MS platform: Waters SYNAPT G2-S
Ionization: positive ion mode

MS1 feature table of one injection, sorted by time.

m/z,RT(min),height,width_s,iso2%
231.100,5.18,7.4e2,60,-
153.070,5.18,2.6e2,20,-
223.095,5.26,1.9e3,20,-
431.188,5.26,1.3e3,25,-
112.956,5.26,1.3e3,97,-
288.217,5.26,1.2e3,25,-
192.948,5.26,1.0e3,93,-
345.179,5.26,7.8e2,20,-
209.928,5.26,6.2e2,105,-
237.935,5.26,4.1e2,73,-
185.133,5.26,3.3e2,20,-
213.922,5.26,2.8e2,23,-
155.085,5.26,2.6e2,33,-
156.043,5.26,2.1e2,36,-
115.055,5.32,2.3e3,12,-
210.054,5.32,2.1e3,20,-
345.133,5.32,1.2e3,28,-
126.972,5.32,1.1e3,89,-
401.178,5.32,9.9e2,28,-
331.062,5.32,8.9e2,15,-
331.209,5.32,7.8e2,16,-
307.150,5.32,6.3e2,16,-
116.976,5.32,3.9e2,68,-
149.907,5.32,3.8e2,71,-
452.076,5.38,2.3e3,15,-
245.895,5.38,1.8e3,106,-
219.060,5.38,1.5e3,25,-
130.967,5.38,1.4e3,101,-
444.132,5.38,1.3e3,28,-
253.122,5.38,1.2e3,15,-
409.021,5.38,8.7e2,15,-
309.937,5.38,7.8e2,98,-
199.112,5.38,7.4e2,15,-
129.071,5.38,5.5e2,20,-
453.086,5.38,4.6e2,16,-
357.842,5.38,3.1e2,23,-
247.096,5.46,1.9e3,20,-
208.944,5.46,1.7e3,89,-
236.939,5.46,1.3e3,101,-
159.957,5.46,7.7e2,76,-
